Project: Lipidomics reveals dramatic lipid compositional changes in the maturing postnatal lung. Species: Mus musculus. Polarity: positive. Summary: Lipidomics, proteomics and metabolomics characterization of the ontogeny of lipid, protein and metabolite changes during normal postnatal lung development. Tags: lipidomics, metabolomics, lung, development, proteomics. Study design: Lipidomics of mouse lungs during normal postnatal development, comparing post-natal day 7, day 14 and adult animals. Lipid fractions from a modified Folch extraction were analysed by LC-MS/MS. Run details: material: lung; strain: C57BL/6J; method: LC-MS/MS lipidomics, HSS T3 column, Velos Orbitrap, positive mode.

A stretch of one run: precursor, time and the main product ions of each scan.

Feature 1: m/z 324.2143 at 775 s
(282.9973, 100),(180.9765, 30),(207.1470, 21),(264.2055, 20),
(209.1608, 17),(253.1527, 16),(187.1733, 13),(287.3608, 12),
(149.0212, 12),(301.0731, 11),(306.9787, 11),(130.1687, 10),
(124.0780, 9)

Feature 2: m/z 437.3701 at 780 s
(419.3260, 100),(420.3161, 91),(402.3168, 68),(392.3451, 15),
(384.2415, 10),(385.2455, 5),(421.3722, 4),(377.2743, 3),
(403.3119, 3),(391.4192, 2),(322.9315, 2)

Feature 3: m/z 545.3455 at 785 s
(528.4067, 100),(361.2625, 79),(529.4174, 56),(511.2642, 31),
(501.3601, 31),(503.0888, 25),(516.2330, 25),(485.3467, 24),
(537.5026, 23),(538.1996, 21),(405.3441, 20),(486.2454, 20),
(504.2157, 18),(459.2560, 16),(502.0697, 16),(472.2464, 15),
(417.1777, 14),(512.3482, 12),(518.0499, 12),(444.2245, 11),
(487.2088, 11),(374.2271, 11),(443.2994, 10),(488.3415, 10),
(471.2018, 9),(287.2292, 9),(399.4298, 8),(286.0538, 8)

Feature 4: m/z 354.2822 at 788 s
(103.0205, 100),(175.0420, 63),(337.1660, 46),(336.2281, 8),
(255.1393, 8),(309.2848, 4),(199.0121, 3),(299.1066, 3)

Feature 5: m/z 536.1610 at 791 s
(299.0595, 100),(281.0490, 51),(149.0437, 45),(415.0339, 38),
(344.9740, 21),(167.0542, 17),(359.0253, 16),(221.0825, 8),
(223.0618, 8),(341.0152, 7),(184.0722, 6),(239.0930, 6),
(225.0412, 3),(335.2160, 3),(326.9630, 3),(104.1063, 3),
(503.1028, 2),(355.0672, 2),(283.0278, 2)

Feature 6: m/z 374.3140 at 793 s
(315.2072, 100),(319.0256, 91),(314.1800, 41),(85.0704, 13),
(212.1747, 9),(356.2639, 7),(329.0275, 6),(357.1395, 6),
(211.1700, 6),(213.2409, 6),(316.2326, 5),(86.0972, 5),
(313.1979, 3),(87.0622, 3),(255.1964, 3),(358.1375, 2)

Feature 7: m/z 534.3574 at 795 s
(489.3303, 100),(517.3555, 58),(433.2272, 16),(488.3504, 16),
(516.3611, 9),(432.3273, 8),(183.9774, 5)

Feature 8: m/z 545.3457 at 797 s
(527.2592, 100),(471.2468, 15),(186.1478, 11),(487.1906, 10),
(485.1643, 10),(501.3990, 10),(523.5220, 9),(537.5273, 8),
(185.0562, 8),(434.1400, 8),(528.3059, 7),(472.3177, 6),
(418.4045, 6),(451.4566, 5),(343.3355, 5),(509.1959, 5),
(517.9579, 5),(482.2910, 4),(528.9955, 4),(206.9585, 4),
(443.3542, 4),(486.2259, 4),(530.0050, 4),(403.1677, 4),
(514.0684, 3),(459.3438, 3),(353.3075, 3),(515.2497, 3)

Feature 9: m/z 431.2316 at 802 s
(98.9837, 100),(416.2386, 73),(208.9515, 41),(375.1691, 32),
(210.9483, 18),(388.2120, 13),(361.0238, 10),(319.1075, 10),
(415.2343, 9),(320.9164, 7),(373.1883, 4),(289.2143, 4),
(318.9198, 4),(343.0119, 3)

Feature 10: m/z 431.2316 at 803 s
(375.1390, 100),(320.8277, 27),(416.1953, 26),(318.8615, 12),
(413.2147, 9),(342.8922, 8),(388.1844, 6),(289.2207, 4),
(386.7678, 3),(208.9633, 3),(417.2595, 3),(375.8093, 3),
(414.2342, 3),(415.2748, 2)

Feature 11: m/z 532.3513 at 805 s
(487.2587, 100),(515.3239, 27),(431.2291, 23),(487.8983, 4)

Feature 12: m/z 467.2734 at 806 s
(184.0719, 100),(104.1065, 29),(450.2930, 27),(280.7595, 5),
(258.1098, 5),(277.2451, 4),(256.0640, 4),(371.3375, 4),
(446.1914, 4),(436.9662, 4),(115.0553, 4)

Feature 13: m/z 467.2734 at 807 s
(450.2927, 100),(184.0005, 25),(449.2751, 5),(450.9037, 5)

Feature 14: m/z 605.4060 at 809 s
(547.3278, 100),(560.4104, 85),(546.4187, 29),(587.5452, 15),
(545.1829, 14),(265.2888, 14),(561.5294, 9),(559.3777, 9),
(531.2772, 7),(583.2589, 6),(532.1828, 6),(584.0828, 6),
(588.4580, 6),(503.1578, 5),(596.9727, 4),(430.9590, 4),
(266.1789, 4),(321.2364, 4),(191.2298, 3),(516.4752, 3),
(548.0708, 3),(513.2653, 3),(262.1340, 3),(448.3368, 3),
(267.3044, 3),(209.1639, 3),(192.0359, 3),(586.7594, 2)

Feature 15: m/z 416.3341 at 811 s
(357.2024, 100),(339.1632, 55),(144.9944, 39),(237.1549, 21),
(219.1495, 14),(255.2039, 11),(371.2336, 9),(283.1181, 8),
(398.2585, 7),(399.2936, 7),(358.2513, 6),(84.9858, 6),
(269.1508, 5),(356.0005, 4),(157.0570, 3),(340.1595, 3),
(381.2710, 3),(171.2226, 3),(144.1274, 2),(103.1100, 2),
(238.0671, 2),(204.1149, 2),(386.1461, 2)

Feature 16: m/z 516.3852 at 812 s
(471.2775, 100),(457.2189, 68),(359.1425, 28),(458.1875, 9),
(472.2690, 6),(460.2536, 5),(277.1835, 3)

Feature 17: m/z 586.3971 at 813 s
(569.3094, 100),(568.3820, 28),(487.4044, 27),(564.1482, 16),
(525.1694, 16),(543.0010, 15),(535.2524, 12),(526.2595, 11),
(465.3727, 10),(523.3271, 10),(536.3785, 9),(551.4311, 9),
(411.0388, 8),(574.1453, 8),(541.8637, 7),(550.6469, 7),
(369.2011, 7),(516.3763, 7),(527.1744, 6),(577.4825, 6),
(514.1942, 6),(554.0456, 6),(500.9852, 5),(528.1418, 5),
(512.0704, 5),(543.7990, 5),(398.3210, 5),(490.3080, 5)

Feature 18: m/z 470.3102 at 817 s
(452.2900, 100),(183.9872, 19),(104.0909, 11),(186.0938, 8),
(407.3000, 8),(453.3526, 7),(184.9807, 7),(425.3285, 6),
(411.0951, 6),(450.3284, 5),(105.0877, 4),(410.1726, 4),
(363.3598, 2)

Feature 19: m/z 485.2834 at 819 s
(485.2770, 100),(342.9800, 5),(146.8826, 5),(344.6850, 5),
(320.3143, 5),(133.1590, 5),(443.9360, 4),(470.8427, 4),
(192.1059, 4),(343.2950, 4),(204.8870, 4)

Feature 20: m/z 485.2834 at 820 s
(467.2345, 100),(485.2790, 73),(425.1504, 56),(468.2464, 44),
(422.3414, 40),(443.0452, 40),(426.1373, 37),(428.0845, 21),
(427.1801, 20),(429.2519, 19),(459.2215, 18),(453.0638, 17),
(388.6627, 16),(335.3715, 16),(463.7266, 15),(403.0729, 13),
(235.1439, 12),(376.3588, 12),(339.3216, 10),(404.1176, 9),
(309.2163, 9),(318.2788, 9),(476.9032, 9),(381.2762, 9),
(415.2757, 8),(293.2704, 8),(483.1264, 8),(253.1979, 8)

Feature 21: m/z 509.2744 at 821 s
(184.1322, 100),(453.2809, 97),(491.3963, 95),(492.3923, 77),
(450.3206, 30),(454.2393, 23),(465.2044, 23),(449.2703, 19),
(435.2859, 16),(490.7930, 14),(428.3539, 10),(463.4923, 10),
(355.6598, 10),(451.7187, 9),(487.9533, 9),(337.4064, 7),
(489.2073, 7),(483.1123, 6),(423.8156, 6),(403.3555, 6),
(295.1107, 6),(418.2428, 6),(415.3791, 5),(455.4027, 5),
(245.0675, 5),(258.1075, 5),(506.9551, 5),(421.4761, 5)

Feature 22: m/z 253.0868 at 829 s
(235.1426, 100),(196.1086, 69),(211.0395, 36),(236.1596, 32),
(138.0620, 23),(178.1885, 13),(195.0705, 9),(207.2526, 7),
(194.1218, 7),(217.1791, 5),(193.1331, 5),(169.1929, 5),
(181.2149, 4),(123.1364, 4),(179.1140, 3),(142.1583, 3),
(180.0883, 3),(151.0368, 3),(111.0757, 3),(171.0414, 2),
(153.1006, 2),(221.2004, 2),(139.0824, 2)

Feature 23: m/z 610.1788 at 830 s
(285.0073, 100),(355.0670, 84),(299.0592, 44),(221.0824, 43),
(149.0435, 39),(239.0927, 25),(281.0486, 24),(400.9812, 18),
(418.9917, 15),(344.9736, 15),(167.0536, 13),(184.0716, 9),
(415.0344, 7),(225.0407, 5),(266.9995, 5),(104.1061, 4),
(268.9761, 4),(359.0242, 3),(339.0384, 2)

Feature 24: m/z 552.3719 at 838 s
(104.1063, 100),(184.0719, 67),(535.2650, 9),(326.3233, 9),
(240.0964, 8),(221.0827, 8),(389.9980, 7),(227.0171, 7),
(398.8669, 7),(501.3752, 6),(524.5399, 6),(288.0202, 6),
(132.0724, 6),(323.3247, 6)

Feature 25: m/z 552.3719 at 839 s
(535.2556, 100),(494.3893, 80),(534.2537, 57),(493.3289, 27),
(501.3564, 22),(492.1906, 19),(496.3222, 18),(507.3596, 18),
(411.4064, 16),(489.4611, 12),(497.2650, 12),(184.0891, 12),
(340.2310, 11),(543.2565, 10),(465.2152, 9),(371.2785, 9),
(524.5135, 9),(530.3886, 9),(478.1863, 8),(508.1820, 7),
(285.9224, 6),(284.2569, 6),(369.3435, 5),(442.3748, 5),
(364.2609, 5),(453.1968, 5),(281.0041, 5),(511.2314, 5)

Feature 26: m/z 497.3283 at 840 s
(184.0718, 100),(186.0760, 59),(185.0754, 52),(187.0797, 15),
(104.1064, 7),(479.3205, 4),(497.3338, 3),(105.1097, 3)

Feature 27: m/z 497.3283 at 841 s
(479.2763, 100),(184.0258, 56),(185.9552, 34),(184.9601, 30),
(186.9632, 9),(480.3828, 8),(477.2811, 5),(437.2822, 3),
(465.3798, 2),(439.2539, 2)

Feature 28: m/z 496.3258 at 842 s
(184.0720, 100),(185.0756, 38),(186.0762, 31),(104.1065, 6),
(478.3167, 3),(496.3314, 2),(124.9993, 2)

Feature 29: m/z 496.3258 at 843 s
(478.3177, 100),(184.0253, 77),(184.9901, 36),(185.9902, 26),
(479.3231, 5),(476.3434, 4)

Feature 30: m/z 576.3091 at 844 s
(559.3642, 100),(516.2551, 41),(558.2945, 19),(517.3852, 7),
(447.2599, 4),(541.2988, 3),(499.3303, 2),(502.3901, 2),
(524.8702, 2),(277.2139, 2)

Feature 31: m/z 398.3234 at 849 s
(339.2239, 100),(237.0985, 29),(299.0702, 27),(219.1175, 15),
(269.0695, 13),(85.0409, 13),(255.0958, 13),(283.2223, 11),
(340.1894, 10),(380.1678, 7),(241.1583, 7),(297.1291, 6),
(199.0583, 5),(353.2247, 5),(156.9929, 4),(227.1504, 4),
(338.0963, 3),(381.2971, 3),(153.0899, 2),(163.0706, 2),
(238.0714, 2),(195.1982, 2)

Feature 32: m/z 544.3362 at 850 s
(184.0104, 100),(526.3051, 91),(284.2486, 22),(527.3816, 7),
(499.3339, 3),(184.8669, 3),(484.2733, 2),(124.9318, 2)

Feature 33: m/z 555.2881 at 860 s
(537.2324, 100),(313.1697, 26),(538.3226, 12),(482.1809, 11),
(495.0213, 4),(414.2574, 3),(497.2139, 3),(184.0724, 3),
(393.1947, 2),(511.0048, 2),(479.1522, 2)

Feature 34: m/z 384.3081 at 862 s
(367.2914, 100),(273.1042, 19),(228.0677, 16),(368.2916, 15),
(227.0804, 11),(340.3783, 10),(272.1725, 10),(255.1595, 9),
(327.2122, 8),(97.0679, 6),(241.0462, 6),(282.2411, 6),
(259.1164, 6),(201.1550, 5),(325.1765, 5),(109.0873, 5),
(314.3250, 4),(339.3771, 4),(231.1448, 4),(163.1159, 4),
(207.0958, 4),(233.2112, 3),(269.2235, 3),(271.1098, 3),
(326.1805, 3),(329.2980, 3),(187.1634, 3),(297.3112, 3)

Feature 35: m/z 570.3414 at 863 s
(184.0720, 100),(185.0755, 33),(186.0762, 20),(124.9990, 3),
(104.1064, 3),(552.3318, 2)

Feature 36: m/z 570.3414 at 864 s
(552.3111, 100),(184.0219, 58),(184.9884, 24),(185.9937, 14),
(553.3761, 3),(550.3599, 3)

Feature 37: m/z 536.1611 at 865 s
(299.0594, 100),(281.0489, 49),(149.0436, 43),(415.0337, 37),
(344.9738, 22),(359.0256, 17),(167.0541, 17),(223.0619, 10),
(221.0825, 9),(341.0157, 6),(239.0935, 5),(225.0411, 3),
(184.0714, 3),(326.9635, 3),(104.1063, 2),(449.1941, 2),
(503.1058, 2)

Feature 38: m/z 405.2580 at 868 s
(349.0742, 100),(387.3289, 38),(388.3684, 18),(360.7611, 15),
(361.8625, 12),(369.2685, 6),(359.1690, 5),(331.1845, 5),
(345.1359, 4),(395.9722, 4),(251.1135, 4),(191.1948, 4),
(347.2667, 3),(263.2149, 3),(375.4362, 3),(353.2679, 3),
(311.2721, 2),(265.1626, 2),(195.0511, 2),(317.3376, 2),
(370.3784, 2),(329.1068, 2),(341.0231, 2),(349.9027, 2),
(363.2024, 2),(149.0045, 2)

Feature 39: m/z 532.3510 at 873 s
(375.1691, 100),(431.2310, 74),(487.2928, 26),(184.0719, 7),
(104.1064, 7),(476.2422, 6),(417.1672, 6),(146.9804, 5),
(319.1067, 4),(532.3505, 4),(133.0849, 4),(277.2139, 3),
(121.0639, 2),(473.2335, 2),(165.0898, 2)

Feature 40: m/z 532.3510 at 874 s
(487.2510, 100),(431.1756, 26),(515.3532, 15),(473.2644, 5),
(487.9497, 5),(476.2932, 4),(408.2418, 4)

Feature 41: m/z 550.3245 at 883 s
(550.3166, 100),(491.2321, 26),(492.2022, 8),(532.3901, 3),
(533.1953, 2),(520.7078, 1),(221.0462, 1),(442.9780, 1),
(181.0079, 1),(489.0889, 1),(365.2844, 1),(490.2630, 1),
(369.1357, 1)

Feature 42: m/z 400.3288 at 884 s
(341.1851, 100),(300.1988, 98),(383.2738, 51),(299.1495, 40),
(382.1917, 33),(340.2964, 24),(355.1478, 20),(365.3439, 17),
(199.0731, 15),(256.2216, 13),(257.1785, 12),(238.2131, 11),
(239.2213, 11),(200.0157, 11),(297.3402, 9),(342.2986, 9),
(271.2013, 9),(220.2492, 8),(242.1591, 7),(337.1789, 7),
(285.3389, 7),(85.0807, 7),(270.1451, 6),(255.2152, 6),
(221.2599, 5),(243.1004, 5),(298.2704, 4),(326.1909, 4)

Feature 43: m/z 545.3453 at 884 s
(184.0719, 100),(185.0755, 30),(186.0762, 20),(124.9990, 7),
(207.9964, 4),(104.1066, 3),(133.0850, 3)

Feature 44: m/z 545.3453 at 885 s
(528.3162, 100),(183.9791, 73),(529.3594, 61),(184.9602, 31),
(186.0405, 16),(405.2906, 9),(399.2973, 8),(417.2819, 6),
(207.8549, 6),(342.1708, 4),(487.2237, 4),(526.2769, 4),
(361.2959, 3),(516.2975, 3),(459.1787, 3),(485.4176, 2)

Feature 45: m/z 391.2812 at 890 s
(279.0605, 100),(148.9621, 91),(113.0655, 39),(166.9192, 20),
(261.0970, 19),(373.2512, 12),(374.2659, 4),(335.2097, 4),
(260.1550, 4),(249.1491, 3),(247.1025, 3),(347.0912, 3),
(355.3299, 2),(161.0282, 2)

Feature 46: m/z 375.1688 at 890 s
(263.0449, 100),(319.1069, 86),(375.1692, 19)

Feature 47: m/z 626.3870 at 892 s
(566.2774, 100),(568.2516, 13),(608.1466, 12),(567.2991, 11),
(609.2150, 5),(565.4127, 4),(507.3450, 3),(552.3532, 3),
(441.3125, 3),(575.1877, 3),(221.0682, 3),(523.2549, 2),
(595.3797, 2)

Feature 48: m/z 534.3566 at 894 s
(489.2872, 100),(433.2123, 20),(488.3340, 17),(432.2155, 8),
(489.9252, 5),(475.3200, 3)

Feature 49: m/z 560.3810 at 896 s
(184.0304, 100),(542.3449, 87),(543.3792, 11),(501.3029, 7),
(502.3413, 4),(515.3988, 3),(524.3541, 3),(487.3377, 3),
(525.2592, 3),(419.4637, 2),(185.0611, 2)

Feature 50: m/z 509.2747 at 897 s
(492.3137, 100),(183.9648, 91),(453.2186, 83),(491.3519, 53),
(361.1854, 31),(450.3997, 23),(363.1254, 18),(454.2959, 14),
(451.2706, 13),(449.2402, 13),(490.4810, 10),(448.2399, 9),
(493.2160, 7),(500.2626, 6),(467.1321, 6),(465.2010, 6),
(370.1669, 6),(432.2381, 6),(484.1702, 6),(466.2879, 6),
(474.2496, 5),(447.2604, 5),(487.6945, 5),(422.8667, 5),
(240.1457, 5),(446.4227, 5),(478.7100, 5),(385.3672, 4)

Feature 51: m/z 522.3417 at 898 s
(184.0719, 100),(185.0755, 36),(186.0761, 24),(104.1064, 3),
(504.3323, 3)
